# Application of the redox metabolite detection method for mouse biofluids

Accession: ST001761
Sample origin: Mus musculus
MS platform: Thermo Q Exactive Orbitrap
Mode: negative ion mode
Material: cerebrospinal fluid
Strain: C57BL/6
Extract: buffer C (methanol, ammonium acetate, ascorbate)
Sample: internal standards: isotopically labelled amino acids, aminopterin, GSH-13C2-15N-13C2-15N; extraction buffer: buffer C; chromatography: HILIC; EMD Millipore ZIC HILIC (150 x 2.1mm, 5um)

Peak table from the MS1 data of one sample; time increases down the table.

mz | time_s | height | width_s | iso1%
105.936 | 654 | 4.6e4 | 9 | -
221.182 | 654 | 3.9e4 | 9 | -
238.007 | 654 | 3.9e4 | 25 | -
107.050 | 654 | 3.4e4 | 42 | -
116.080 | 654 | 3.2e4 | 31 | -
346.948 | 654 | 2.9e4 | 22 | -
233.011 | 654 | 2.6e4 | 17 | -
248.983 | 654 | 2.4e4 | 19 | -
422.791 | 654 | 2.3e4 | 4 | -
372.066 | 654 | 2.3e4 | 13 | -
249.150 | 655 | 6.5e4 | 118 | -
422.993 | 656 | 2.4e5 | 17 | 7
105.757 | 656 | 6.3e4 | 20 | -
297.153 | 656 | 4.1e4 | 12 | -
461.005 | 656 | 3.9e4 | 25 | -
713.506 | 656 | 3.8e4 | 11 | -
422.003 | 656 | 3.8e4 | 13 | -
194.997 | 656 | 3.8e4 | 26 | -
284.268 | 656 | 3.4e4 | 18 | -
306.052 | 656 | 3.1e4 | 13 | -
547.222 | 656 | 2.9e4 | 12 | -
388.020 | 656 | 2.4e4 | 13 | -
230.981 | 656 | 2.1e4 | 9 | -
96.960 | 656 | 2.0e4 | 9 | -
422.999 | 657 | 2.0e5 | 16 | -
689.009 | 657 | 1.2e5 | 26 | -
473.170 | 657 | 5.3e4 | 20 | -
459.990 | 657 | 3.0e4 | 23 | -
100.040 | 658 | 1.4e5 | 107 | -
422.056 | 658 | 6.0e4 | 16 | -
352.042 | 658 | 5.4e4 | 16 | -
445.004 | 658 | 5.2e4 | 27 | -
170.028 | 658 | 4.1e4 | 92 | -
427.032 | 658 | 4.0e4 | 7 | -
423.069 | 658 | 3.4e4 | 17 | -
478.975 | 658 | 2.9e4 | 18 | -
343.993 | 658 | 2.7e4 | 7 | -
310.114 | 658 | 2.5e4 | 7 | -
249.171 | 658 | 2.3e4 | 7 | -
291.161 | 658 | 2.2e4 | 9 | -
482.959 | 658 | 2.2e4 | 17 | -
423.251 | 658 | 2.0e4 | 7 | -
350.041 | 660 | 1.3e5 | 22 | -
682.992 | 660 | 6.9e4 | 25 | 33
164.056 | 660 | 3.5e4 | 11 | -
227.071 | 660 | 3.4e4 | 13 | -
406.044 | 660 | 3.3e4 | 9 | -
154.997 | 660 | 3.0e4 | 24 | -
201.002 | 660 | 2.9e4 | 13 | -
112.040 | 660 | 2.6e4 | 33 | -
143.035 | 660 | 2.6e4 | 9 | -
690.010 | 660 | 2.5e4 | 28 | -
304.996 | 660 | 2.3e4 | 9 | -
227.129 | 662 | 2.1e4 | 9 | -
177.029 | 663 | 1.3e5 | 9 | -
365.022 | 663 | 5.8e4 | 24 | 15
161.026 | 663 | 4.5e4 | 24 | -
278.999 | 663 | 3.9e4 | 4 | -
130.999 | 663 | 3.8e4 | 18 | -
125.900 | 663 | 3.7e4 | 50 | -
103.040 | 663 | 3.2e4 | 15 | -
223.076 | 663 | 2.8e4 | 20 | -
86.025 | 663 | 2.5e4 | 11 | -
381.049 | 663 | 2.4e4 | 7 | -
242.221 | 663 | 2.4e4 | 9 | -
395.028 | 663 | 2.1e4 | 15 | -
444.008 | 663 | 2.1e4 | 10 | -
390.037 | 664 | 1.7e5 | 8 | -
396.961 | 664 | 2.4e4 | 11 | -
319.048 | 664 | 2.2e4 | 6 | -
135.039 | 665 | 4.8e4 | 22 | -
92.025 | 665 | 3.1e4 | 24 | -
103.999 | 665 | 3.0e4 | 22 | -
440.998 | 665 | 3.0e4 | 17 | -
163.113 | 665 | 2.5e4 | 15 | -
668.028 | 665 | 2.5e4 | 9 | -
802.949 | 665 | 2.5e4 | 9 | -
96.009 | 665 | 2.4e4 | 13 | -
488.109 | 665 | 2.3e4 | 12 | -
299.044 | 665 | 2.3e4 | 22 | -
732.971 | 665 | 2.2e4 | 9 | -
112.999 | 665 | 2.0e4 | 18 | -
262.972 | 667 | 5.6e4 | 37 | -
348.956 | 667 | 4.9e4 | 22 | -
137.024 | 667 | 3.9e4 | 24 | -
187.098 | 667 | 3.5e4 | 42 | -
159.066 | 667 | 3.0e4 | 109 | -
154.087 | 667 | 2.8e4 | 11 | -
284.954 | 669 | 7.6e4 | 9 | -
388.966 | 669 | 5.1e4 | 22 | -
380.999 | 669 | 4.9e4 | 16 | -
134.047 | 669 | 4.8e4 | 13 | -
326.961 | 669 | 4.5e4 | 34 | -
168.013 | 669 | 4.3e4 | 94 | -
88.040 | 669 | 4.1e4 | 90 | -
149.097 | 669 | 3.8e4 | 28 | -
135.040 | 669 | 3.7e4 | 11 | -
145.123 | 669 | 3.6e4 | 77 | -
121.041 | 669 | 3.3e4 | 39 | -
96.985 | 669 | 3.1e4 | 33 | -
289.115 | 669 | 2.8e4 | 13 | -
129.039 | 669 | 2.5e4 | 15 | -
131.071 | 669 | 2.4e4 | 37 | -
133.066 | 669 | 2.3e4 | 35 | -
223.134 | 669 | 2.3e4 | 14 | -
165.997 | 669 | 2.2e4 | 15 | -
110.025 | 671 | 2.1e5 | 127 | -
351.057 | 671 | 4.7e4 | 4 | -
363.038 | 671 | 4.6e4 | 4 | -
381.049 | 671 | 3.9e4 | 7 | -
396.961 | 671 | 3.7e4 | 4 | -
466.987 | 671 | 3.4e4 | 14 | -
173.082 | 671 | 3.1e4 | 85 | -
166.015 | 671 | 2.3e4 | 15 | -
127.040 | 671 | 2.3e4 | 92 | -
102.028 | 671 | 2.2e4 | 22 | -
409.044 | 671 | 2.2e4 | 7 | -
249.171 | 671 | 2.1e4 | 7 | -
211.134 | 671 | 2.1e4 | 18 | -
421.024 | 671 | 2.0e4 | 22 | -
239.004 | 672 | 1.1e5 | 24 | -
387.016 | 672 | 8.3e4 | 30 | -
335.043 | 672 | 4.9e4 | 4 | -
303.084 | 672 | 2.5e4 | 12 | -
335.007 | 673 | 7.9e4 | 13 | -
268.976 | 673 | 5.7e4 | 26 | -
293.049 | 673 | 4.6e4 | 24 | -
496.948 | 673 | 3.5e4 | 13 | -
350.926 | 673 | 3.1e4 | 24 | -
334.010 | 673 | 2.8e4 | 8 | -
241.012 | 673 | 2.7e4 | 14 | -
465.089 | 673 | 2.5e4 | 13 | -
178.095 | 673 | 2.5e4 | 53 | -
152.989 | 673 | 2.0e4 | 28 | -
259.022 | 675 | 3.2e4 | 17 | -
254.989 | 676 | 4.6e4 | 23 | -
183.103 | 676 | 2.6e4 | 13 | -
105.056 | 676 | 2.1e4 | 24 | -
206.989 | 678 | 1.3e5 | 31 | -
134.047 | 678 | 2.9e4 | 9 | -
225.186 | 678 | 2.1e4 | 9 | -
221.182 | 678 | 2.1e4 | 7 | -
135.013 | 678 | 2.1e4 | 9 | -
153.092 | 678 | 2.0e4 | 22 | -
250.979 | 679 | 4.3e4 | 28 | -
404.028 | 680 | 8.4e4 | 22 | -
149.009 | 680 | 6.5e4 | 28 | -
290.971 | 680 | 6.1e4 | 24 | -
220.147 | 680 | 3.6e4 | 9 | -
425.081 | 680 | 3.0e4 | 12 | -
387.970 | 680 | 2.4e4 | 6 | -
254.221 | 680 | 2.3e4 | 32 | -
316.981 | 680 | 2.2e4 | 25 | -
306.945 | 680 | 2.0e4 | 9 | -
95.980 | 682 | 1.5e5 | 264 | -
152.035 | 682 | 4.4e4 | 216 | -
206.031 | 682 | 4.4e4 | 37 | -
93.019 | 682 | 3.9e4 | 37 | -
383.047 | 682 | 3.7e4 | 24 | -
114.936 | 682 | 3.0e4 | 39 | -
194.082 | 682 | 3.0e4 | 39 | -
234.158 | 682 | 2.9e4 | 9 | -
308.969 | 682 | 2.7e4 | 10 | -
158.944 | 682 | 2.6e4 | 22 | -
276.971 | 682 | 2.3e4 | 17 | -
502.965 | 682 | 2.3e4 | 24 | -
174.947 | 682 | 2.2e4 | 28 | -
199.098 | 682 | 2.1e4 | 26 | -
213.999 | 682 | 2.1e4 | 24 | -
135.945 | 682 | 2.0e4 | 11 | -
180.958 | 684 | 4.3e4 | 20 | -
200.986 | 684 | 4.0e4 | 26 | -
166.040 | 684 | 3.6e4 | 42 | -
173.958 | 684 | 2.7e4 | 18 | -
184.968 | 684 | 2.4e4 | 15 | -
279.233 | 687 | 1.5e5 | 4 | 20
380.047 | 687 | 1.1e5 | 8 | -
154.947 | 687 | 8.1e4 | 28 | -
188.020 | 687 | 5.6e4 | 22 | -
148.033 | 687 | 5.5e4 | 37 | -
134.047 | 687 | 3.8e4 | 9 | -
356.943 | 687 | 3.7e4 | 16 | -
398.058 | 687 | 3.4e4 | 9 | -
239.140 | 687 | 2.9e4 | 20 | -
328.925 | 687 | 2.7e4 | 11 | -
204.913 | 687 | 2.6e4 | 20 | -
205.035 | 687 | 2.6e4 | 33 | -
157.051 | 687 | 2.6e4 | 18 | -
134.865 | 687 | 2.4e4 | 13 | -
406.903 | 687 | 2.2e4 | 13 | -
86.025 | 687 | 2.1e4 | 22 | -
356.976 | 687 | 2.0e4 | 11 | -
254.015 | 687 | 2.0e4 | 7 | -
337.041 | 688 | 2.4e4 | 14 | -
364.991 | 688 | 2.3e4 | 9 | -
359.043 | 689 | 2.3e5 | 4 | -
375.038 | 689 | 1.4e5 | 4 | -
385.063 | 689 | 8.9e4 | 12 | -
253.002 | 689 | 7.0e4 | 5 | -
349.042 | 689 | 5.8e4 | 5 | -
339.057 | 689 | 5.8e4 | 5 | -
332.063 | 689 | 5.1e4 | 4 | -
319.048 | 689 | 5.0e4 | 8 | -
162.960 | 689 | 4.7e4 | 20 | -
393.049 | 689 | 3.8e4 | 7 | -
187.025 | 689 | 3.7e4 | 11 | -
189.004 | 689 | 2.8e4 | 11 | -
305.052 | 689 | 2.7e4 | 7 | -
193.024 | 689 | 2.7e4 | 13 | -
142.999 | 689 | 2.7e4 | 24 | -
114.020 | 689 | 2.6e4 | 39 | -
372.038 | 689 | 2.4e4 | 7 | -
405.029 | 689 | 2.4e4 | 3 | -
103.999 | 689 | 2.4e4 | 13 | -
427.011 | 689 | 2.3e4 | 7 | -
258.062 | 689 | 2.2e4 | 5 | -
112.999 | 689 | 2.1e4 | 15 | -
262.907 | 690 | 2.2e4 | 8 | -
98.025 | 691 | 7.2e4 | 162 | -
221.030 | 691 | 4.3e4 | 15 | -
206.950 | 691 | 3.7e4 | 15 | -
107.050 | 691 | 3.5e4 | 96 | -
99.045 | 691 | 3.5e4 | 26 | -
125.024 | 691 | 3.0e4 | 44 | -
143.035 | 691 | 2.6e4 | 31 | -
140.978 | 693 | 5.2e4 | 33 | -
138.988 | 693 | 3.7e4 | 18 | -
152.981 | 693 | 3.4e4 | 18 | -
118.952 | 693 | 2.2e4 | 39 | -
281.015 | 695 | 8.0e4 | 9 | -
244.929 | 695 | 3.9e4 | 12 | -
250.910 | 695 | 3.6e4 | 18 | -
340.974 | 695 | 2.9e4 | 10 | -
96.009 | 695 | 2.2e4 | 20 | -
197.958 | 695 | 2.0e4 | 9 | -
200.965 | 698 | 2.2e5 | 15 | -
110.970 | 698 | 2.1e5 | 18 | -
287.953 | 698 | 1.6e5 | 18 | -
150.962 | 698 | 1.1e5 | 18 | -
278.015 | 698 | 9.1e4 | 15 | -
209.976 | 698 | 8.1e4 | 20 | -
216.934 | 698 | 6.3e4 | 20 | -
290.947 | 698 | 4.3e4 | 17 | -
296.026 | 698 | 3.8e4 | 16 | -
365.931 | 698 | 3.5e4 | 13 | -
168.961 | 698 | 3.4e4 | 18 | -
256.927 | 698 | 3.4e4 | 19 | -
314.007 | 698 | 3.2e4 | 8 | -
222.935 | 698 | 3.2e4 | 11 | -
148.955 | 698 | 3.1e4 | 11 | -
265.164 | 698 | 2.5e4 | 14 | -
172.970 | 698 | 2.4e4 | 18 | -
222.984 | 698 | 2.4e4 | 7 | -
240.997 | 698 | 2.3e4 | 10 | -
242.031 | 698 | 2.3e4 | 19 | -
342.990 | 698 | 2.0e4 | 11 | -
321.008 | 699 | 4.8e4 | 10 | -
238.912 | 699 | 2.2e4 | 11 | -
138.971 | 700 | 2.0e5 | 7 | -
96.977 | 700 | 8.1e4 | 11 | -
144.946 | 700 | 6.9e4 | 18 | -
128.968 | 700 | 6.6e4 | 18 | -
184.938 | 700 | 5.3e4 | 18 | -
234.932 | 700 | 3.6e4 | 12 | -
263.004 | 700 | 3.1e4 | 6 | -
312.943 | 700 | 2.8e4 | 9 | -
112.040 | 700 | 2.7e4 | 22 | -
277.018 | 700 | 2.4e4 | 11 | -
278.905 | 700 | 2.0e4 | 7 | -
201.021 | 702 | 2.2e5 | 9 | -
99.009 | 702 | 2.2e5 | 46 | -
381.049 | 702 | 2.0e5 | 7 | -
117.019 | 702 | 1.9e5 | 18 | -
197.007 | 702 | 1.7e5 | 9 | -
392.052 | 702 | 1.5e5 | 7 | -
127.004 | 702 | 1.5e5 | 160 | -
332.063 | 702 | 1.5e5 | 4 | -
145.062 | 702 | 1.4e5 | 9 | -
287.002 | 702 | 1.3e5 | 4 | -
253.002 | 702 | 1.1e5 | 4 | -
228.997 | 702 | 1.1e5 | 7 | -
203.020 | 702 | 1.0e5 | 9 | -
409.044 | 702 | 8.8e4 | 7 | -
137.967 | 702 | 8.3e4 | 35 | -
339.058 | 702 | 6.8e4 | 7 | -
258.062 | 702 | 6.5e4 | 8 | -
233.011 | 702 | 5.9e4 | 3 | -
306.985 | 702 | 5.6e4 | 4 | -
254.982 | 702 | 5.1e4 | 6 | -
380.051 | 702 | 5.1e4 | 6 | -
318.052 | 702 | 4.9e4 | 10 | -
278.002 | 702 | 4.8e4 | 6 | -
349.042 | 702 | 4.7e4 | 5 | -
90.992 | 702 | 4.5e4 | 13 | -
294.974 | 702 | 4.4e4 | 5 | -
372.038 | 702 | 4.2e4 | 9 | -
441.181 | 702 | 4.2e4 | 6 | -
124.040 | 702 | 4.1e4 | 48 | -
298.047 | 702 | 3.8e4 | 4 | -
289.001 | 702 | 3.7e4 | 4 | -
291.016 | 702 | 3.5e4 | 7 | -
202.941 | 702 | 3.3e4 | 9 | -
234.992 | 702 | 3.3e4 | 13 | -
172.025 | 702 | 3.2e4 | 22 | -
364.991 | 702 | 2.9e4 | 4 | -
199.000 | 702 | 2.8e4 | 9 | -
305.052 | 702 | 2.6e4 | 7 | -
165.997 | 702 | 2.4e4 | 24 | -
257.981 | 702 | 2.4e4 | 7 | -
368.994 | 702 | 2.3e4 | 10 | -
274.057 | 702 | 2.3e4 | 10 | -
166.975 | 702 | 2.3e4 | 18 | -
383.047 | 702 | 2.0e4 | 20 | -
270.939 | 704 | 1.4e5 | 16 | -
220.940 | 704 | 1.2e5 | 11 | -
366.927 | 704 | 8.7e4 | 18 | 26
289.949 | 704 | 6.0e4 | 19 | 32
348.917 | 704 | 4.0e4 | 14 | -
269.943 | 704 | 3.8e4 | 13 | -
100.988 | 704 | 3.6e4 | 26 | -
274.925 | 704 | 2.1e4 | 15 | -
322.971 | 704 | 2.0e4 | 13 | -
208.938 | 706 | 7.1e4 | 11 | -
252.901 | 706 | 3.9e4 | 7 | -
155.071 | 706 | 3.3e4 | 24 | -
187.098 | 706 | 3.0e4 | 31 | -
223.077 | 706 | 2.2e4 | 6 | -
130.051 | 706 | 2.1e4 | 24 | -
617.155 | 709 | 1.9e5 | 11 | 14
204.999 | 709 | 1.9e5 | 18 | -
308.073 | 709 | 1.2e5 | 9 | -
611.147 | 709 | 4.4e4 | 11 | 20
250.145 | 709 | 4.4e4 | 63 | -
235.010 | 709 | 3.3e4 | 5 | -
241.145 | 709 | 3.1e4 | 17 | -
639.136 | 709 | 2.8e4 | 9 | -
305.069 | 709 | 2.5e4 | 9 | -
143.035 | 709 | 2.3e4 | 28 | -
154.087 | 709 | 2.1e4 | 35 | -
393.049 | 711 | 2.3e5 | 4 | -
358.047 | 711 | 1.7e5 | 3 | -
374.042 | 711 | 1.6e5 | 6 | -
116.983 | 711 | 1.6e5 | 22 | -
373.039 | 711 | 1.5e5 | 9 | -
272.992 | 711 | 1.5e5 | 4 | -
347.043 | 711 | 1.4e5 | 12 | -
319.048 | 711 | 1.4e5 | 6 | -
363.038 | 711 | 1.3e5 | 4 | 13
219.015 | 711 | 1.1e5 | 13 | -
335.043 | 711 | 1.1e5 | 6 | -
381.048 | 711 | 1.0e5 | 4 | -
294.974 | 711 | 7.5e4 | 5 | -
368.056 | 711 | 7.2e4 | 5 | -
392.052 | 711 | 6.7e4 | 10 | -
332.063 | 711 | 6.0e4 | 7 | -
409.044 | 711 | 4.5e4 | 5 | -
278.002 | 711 | 4.3e4 | 7 | -
116.007 | 711 | 4.0e4 | 9 | -
256.949 | 711 | 3.4e4 | 7 | -
170.994 | 711 | 2.9e4 | 15 | -
245.971 | 711 | 2.7e4 | 8 | -
242.904 | 711 | 2.3e4 | 18 | -
141.056 | 711 | 2.2e4 | 26 | -
328.980 | 711 | 2.1e4 | 20 | -
141.019 | 711 | 2.0e4 | 11 | -
312.008 | 713 | 8.9e4 | 34 | -
194.928 | 713 | 8.7e4 | 11 | -
98.956 | 713 | 8.4e4 | 13 | -
152.918 | 713 | 6.7e4 | 18 | -
336.859 | 713 | 5.5e4 | 10 | -
174.938 | 713 | 4.4e4 | 11 | -
136.940 | 713 | 3.9e4 | 20 | -
358.841 | 713 | 2.9e4 | 9 | -
218.905 | 713 | 2.3e4 | 11 | -
288.987 | 713 | 2.2e4 | 7 | -
238.891 | 714 | 6.8e4 | 12 | -
260.873 | 714 | 5.4e4 | 12 | -
259.013 | 714 | 2.6e4 | 11 | -
365.037 | 715 | 1.7e5 | 12 | 17
158.935 | 715 | 1.5e5 | 18 | -
372.971 | 715 | 1.1e5 | 7 | -
224.906 | 715 | 8.1e4 | 18 | -
200.986 | 715 | 6.2e4 | 15 | -
192.910 | 715 | 5.6e4 | 15 | -
176.933 | 715 | 3.9e4 | 18 | -
258.882 | 715 | 3.5e4 | 14 | -
254.856 | 715 | 3.2e4 | 10 | -
218.944 | 715 | 3.1e4 | 9 | -
336.869 | 715 | 2.4e4 | 13 | -
238.901 | 715 | 2.3e4 | 15 | -
232.883 | 715 | 2.2e4 | 10 | -
221.182 | 715 | 2.2e4 | 13 | -
232.874 | 715 | 2.1e4 | 6 | -
393.048 | 716 | 1.2e5 | 5 | -
374.042 | 716 | 1.1e5 | 4 | -
360.046 | 716 | 5.6e4 | 5 | -
441.180 | 716 | 2.9e4 | 7 | -
304.068 | 716 | 2.4e4 | 10 | -
501.216 | 716 | 2.3e4 | 12 | -
293.997 | 716 | 2.1e4 | 6 | -
